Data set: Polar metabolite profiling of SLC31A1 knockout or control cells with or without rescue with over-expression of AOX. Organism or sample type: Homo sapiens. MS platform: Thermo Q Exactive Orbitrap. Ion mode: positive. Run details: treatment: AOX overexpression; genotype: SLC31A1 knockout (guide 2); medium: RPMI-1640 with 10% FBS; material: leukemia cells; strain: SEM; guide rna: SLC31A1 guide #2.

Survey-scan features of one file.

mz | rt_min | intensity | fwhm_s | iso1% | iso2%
536.504 | 1.54 | 1.2e5 | 6 | - | -
886.397 | 1.54 | 1.2e5 | 6 | - | -
878.563 | 1.54 | 1.1e5 | 10 | - | -
87.839 | 1.54 | 9.2e4 | 9 | - | -
692.289 | 1.54 | 7.9e4 | 10 | - | -
313.273 | 1.54 | 6.9e4 | 7 | - | -
280.263 | 1.54 | 6.3e4 | 7 | - | -
684.197 | 1.56 | 3.6e5 | 10 | 53 | 41
776.547 | 1.56 | 3.5e5 | 12 | 61 | -
466.174 | 1.56 | 2.3e5 | 12 | - | -
722.507 | 1.56 | 2.2e5 | 12 | 47 | -
446.992 | 1.56 | 1.7e5 | 9 | - | -
870.989 | 1.56 | 1.1e5 | 7 | - | -
758.214 | 1.56 | 1.1e5 | 24 | - | -
760.212 | 1.56 | 9.8e4 | 9 | - | -
84.395 | 1.56 | 8.6e4 | 13 | - | -
759.214 | 1.56 | 8.6e4 | 18 | - | -
371.314 | 1.56 | 7.7e4 | 28 | - | -
449.337 | 1.56 | 7.5e4 | 6 | - | -
85.170 | 1.56 | 7.3e4 | 12 | - | -
85.505 | 1.56 | 6.8e4 | 7 | - | -
167.034 | 1.56 | 6.0e4 | 7 | - | -
854.561 | 1.58 | 3.6e5 | 12 | 48 | -
804.547 | 1.58 | 3.0e5 | 12 | - | -
742.533 | 1.58 | 2.9e5 | 12 | 48 | -
754.529 | 1.58 | 2.9e5 | 19 | - | -
81.505 | 1.58 | 2.7e5 | 6 | - | -
716.518 | 1.58 | 2.7e5 | 16 | - | -
90.177 | 1.58 | 2.4e5 | 6 | - | -
89.953 | 1.58 | 2.2e5 | 13 | - | -
822.595 | 1.58 | 2.1e5 | 16 | - | -
352.320 | 1.58 | 2.1e5 | 13 | - | -
799.597 | 1.58 | 2.0e5 | 28 | - | -
279.159 | 1.58 | 1.9e5 | 12 | - | -
457.303 | 1.58 | 1.6e5 | 16 | - | -
778.530 | 1.58 | 1.6e5 | 10 | - | -
392.253 | 1.58 | 1.6e5 | 10 | - | -
85.394 | 1.58 | 1.6e5 | 22 | - | -
884.608 | 1.58 | 1.5e5 | 12 | 62 | -
740.554 | 1.58 | 1.4e5 | 16 | - | -
820.578 | 1.58 | 1.4e5 | 18 | - | -
92.732 | 1.58 | 1.4e5 | 16 | - | -
88.288 | 1.58 | 1.3e5 | 13 | - | -
338.341 | 1.58 | 1.3e5 | 12 | - | -
444.378 | 1.58 | 1.3e5 | 13 | - | -
89.840 | 1.58 | 1.2e5 | 15 | - | -
92.508 | 1.58 | 1.2e5 | 15 | - | -
783.599 | 1.58 | 1.1e5 | 25 | - | -
89.617 | 1.58 | 1.0e5 | 6 | - | -
85.398 | 1.58 | 1.0e5 | 19 | - | -
690.501 | 1.58 | 9.0e4 | 15 | - | -
83.617 | 1.58 | 9.0e4 | 31 | - | -
208.170 | 1.58 | 8.8e4 | 9 | - | -
417.335 | 1.58 | 8.4e4 | 10 | - | -
80.502 | 1.58 | 8.0e4 | 7 | - | -
82.727 | 1.58 | 7.6e4 | 12 | - | -
888.641 | 1.58 | 7.5e4 | 15 | - | -
191.143 | 1.58 | 6.6e4 | 9 | - | -
89.952 | 1.58 | 6.3e4 | 9 | - | -
86.951 | 1.61 | 3.3e5 | 15 | - | -
87.623 | 1.61 | 3.0e5 | 7 | - | -
87.175 | 1.61 | 2.6e5 | 9 | - | -
742.570 | 1.61 | 2.6e5 | 16 | 65 | -
693.556 | 1.61 | 2.4e5 | 22 | 28 | -
84.396 | 1.61 | 2.3e5 | 16 | - | -
329.004 | 1.61 | 2.2e5 | 24 | - | -
190.050 | 1.61 | 2.1e5 | 28 | - | -
824.612 | 1.61 | 2.1e5 | 22 | 70 | -
421.317 | 1.61 | 2.1e5 | 15 | - | -
470.067 | 1.61 | 1.9e5 | 13 | - | -
87.063 | 1.61 | 1.7e5 | 9 | - | -
84.731 | 1.61 | 1.5e5 | 10 | - | -
738.539 | 1.61 | 1.4e5 | 21 | - | -
502.041 | 1.61 | 1.3e5 | 15 | - | -
728.553 | 1.61 | 1.3e5 | 31 | - | -
92.956 | 1.61 | 1.2e5 | 21 | - | -
886.621 | 1.61 | 1.2e5 | 9 | - | -
354.335 | 1.61 | 1.1e5 | 13 | - | -
90.290 | 1.61 | 1.1e5 | 7 | - | -
764.551 | 1.61 | 1.1e5 | 18 | - | -
81.170 | 1.61 | 1.0e5 | 10 | - | -
79.840 | 1.61 | 1.0e5 | 7 | - | -
305.268 | 1.61 | 1.0e5 | 25 | - | -
452.394 | 1.61 | 1.0e5 | 10 | - | -
409.279 | 1.61 | 8.7e4 | 15 | - | -
86.950 | 1.61 | 8.5e4 | 12 | - | -
81.617 | 1.61 | 7.0e4 | 9 | - | -
173.133 | 1.61 | 6.6e4 | 10 | - | -
556.439 | 1.61 | 6.5e4 | 7 | - | -
690.536 | 1.63 | 3.5e5 | 15 | 42 | -
720.547 | 1.63 | 3.4e5 | 24 | - | -
776.574 | 1.63 | 3.1e5 | 9 | 61 | -
387.192 | 1.63 | 2.6e5 | 10 | - | -
327.007 | 1.63 | 2.4e5 | 28 | - | -
275.112 | 1.63 | 1.7e5 | 13 | - | -
308.279 | 1.63 | 1.6e5 | 24 | - | -
82.951 | 1.63 | 1.1e5 | 40 | - | -
692.516 | 1.63 | 1.0e5 | 13 | - | -
556.301 | 1.63 | 9.0e4 | 9 | - | -
77.038 | 1.63 | 8.9e4 | 22 | - | -
477.379 | 1.63 | 8.3e4 | 6 | - | -
92.844 | 1.63 | 7.0e4 | 12 | - | -
806.601 | 1.63 | 6.6e4 | 13 | - | -
822.631 | 1.66 | 3.6e5 | 30 | 69 | -
678.500 | 1.66 | 2.8e5 | 15 | - | -
184.069 | 1.66 | 2.1e5 | 22 | - | -
782.594 | 1.66 | 2.1e5 | 33 | - | -
755.532 | 1.66 | 2.0e5 | 13 | - | -
90.177 | 1.66 | 2.0e5 | 16 | - | -
81.392 | 1.66 | 1.9e5 | 18 | - | -
294.226 | 1.66 | 1.6e5 | 9 | - | -
125.000 | 1.66 | 1.5e5 | 19 | - | -
823.599 | 1.66 | 1.5e5 | 15 | - | -
433.330 | 1.66 | 1.5e5 | 30 | - | -
84.283 | 1.66 | 1.4e5 | 19 | - | -
805.551 | 1.66 | 1.4e5 | 15 | - | -
78.503 | 1.66 | 1.4e5 | 16 | - | -
676.448 | 1.66 | 1.4e5 | 13 | - | -
343.187 | 1.66 | 1.3e5 | 16 | - | -
82.955 | 1.66 | 1.3e5 | 42 | - | -
322.294 | 1.66 | 1.1e5 | 24 | - | -
401.205 | 1.66 | 1.0e5 | 25 | - | -
88.512 | 1.66 | 1.0e5 | 30 | - | -
354.248 | 1.66 | 1.0e5 | 16 | - | -
313.321 | 1.66 | 9.5e4 | 7 | - | -
219.195 | 1.66 | 9.4e4 | 7 | - | -
728.518 | 1.66 | 9.4e4 | 24 | - | -
664.525 | 1.66 | 9.1e4 | 16 | - | -
90.064 | 1.66 | 8.9e4 | 19 | - | -
354.284 | 1.66 | 8.8e4 | 12 | - | -
299.161 | 1.66 | 8.6e4 | 19 | - | -
722.591 | 1.66 | 7.9e4 | 39 | - | -
82.731 | 1.66 | 6.7e4 | 16 | - | -
90.401 | 1.66 | 6.0e4 | 10 | - | -
705.522 | 1.68 | 3.4e5 | 16 | - | -
87.397 | 1.68 | 2.7e5 | 24 | - | -
293.195 | 1.68 | 2.2e5 | 10 | - | -
864.636 | 1.68 | 2.1e5 | 19 | 62 | -
264.159 | 1.68 | 2.1e5 | 25 | - | -
678.464 | 1.68 | 1.5e5 | 15 | - | -
755.568 | 1.68 | 1.5e5 | 50 | - | -
87.509 | 1.68 | 1.5e5 | 22 | - | -
277.200 | 1.68 | 1.4e5 | 10 | - | -
729.586 | 1.68 | 1.4e5 | 18 | - | -
81.618 | 1.68 | 1.2e5 | 13 | - | -
717.522 | 1.68 | 1.1e5 | 15 | - | -
310.222 | 1.68 | 1.0e5 | 12 | - | -
508.303 | 1.68 | 7.9e4 | 10 | - | -
190.145 | 1.68 | 7.0e4 | 13 | - | -
752.513 | 1.68 | 6.0e4 | 10 | - | -
798.592 | 1.71 | 3.4e5 | 28 | - | -
358.367 | 1.71 | 2.3e5 | 28 | - | -
650.436 | 1.71 | 2.2e5 | 12 | - | -
760.504 | 1.71 | 1.8e5 | 30 | - | -
721.552 | 1.71 | 1.7e5 | 18 | - | -
78.285 | 1.71 | 1.5e5 | 7 | - | -
572.332 | 1.71 | 1.5e5 | 13 | - | -
101.060 | 1.71 | 1.3e5 | 58 | - | -
291.253 | 1.71 | 1.1e5 | 21 | - | -
279.180 | 1.71 | 1.1e5 | 18 | - | -
731.573 | 1.71 | 9.7e4 | 48 | - | -
78.173 | 1.71 | 9.4e4 | 24 | - | -
370.278 | 1.71 | 8.3e4 | 6 | - | -
449.348 | 1.71 | 7.3e4 | 9 | - | -
78.174 | 1.73 | 3.5e5 | 22 | - | -
675.536 | 1.73 | 3.4e5 | 18 | 55 | -
801.613 | 1.73 | 2.2e5 | 34 | - | -
689.552 | 1.73 | 2.0e5 | 19 | - | -
192.138 | 1.73 | 1.4e5 | 36 | - | -
550.351 | 1.73 | 1.3e5 | 16 | - | -
384.294 | 1.73 | 1.3e5 | 16 | - | -
84.731 | 1.73 | 1.2e5 | 13 | - | -
277.237 | 1.73 | 9.5e4 | 19 | - | -
167.107 | 1.73 | 9.2e4 | 54 | - | -
237.185 | 1.73 | 6.2e4 | 21 | - | -
721.588 | 1.76 | 2.9e5 | 27 | - | -
326.253 | 1.76 | 1.4e5 | 21 | - | -
608.389 | 1.76 | 1.1e5 | 18 | - | -
717.586 | 1.76 | 1.1e5 | 24 | - | -
424.026 | 1.76 | 8.3e4 | 21 | - | -
508.375 | 1.78 | 9.1e4 | 16 | - | -
522.355 | 1.81 | 3.2e5 | 13 | 32 | -
87.734 | 1.81 | 2.0e5 | 18 | - | -
510.391 | 1.81 | 1.6e5 | 10 | - | -
207.159 | 1.81 | 1.1e5 | 27 | - | -
825.651 | 1.81 | 1.0e5 | 31 | - | -
330.336 | 1.81 | 8.7e4 | 13 | - | -
144.138 | 1.81 | 8.0e4 | 96 | - | -
813.541 | 1.81 | 7.0e4 | 15 | - | -
780.582 | 1.83 | 2.9e5 | 55 | - | -
791.618 | 1.83 | 2.5e5 | 55 | - | -
295.210 | 1.83 | 1.8e5 | 22 | - | -
476.004 | 1.83 | 1.6e5 | 27 | - | -
123.080 | 1.83 | 1.3e5 | 61 | - | -
487.099 | 1.83 | 9.9e4 | 46 | - | -
564.356 | 1.83 | 9.7e4 | 19 | - | -
256.227 | 1.83 | 8.1e4 | 57 | - | -
810.674 | 1.83 | 7.8e4 | 37 | - | -
270.103 | 1.83 | 6.3e4 | 48 | - | -
748.608 | 1.86 | 3.6e5 | 60 | - | -
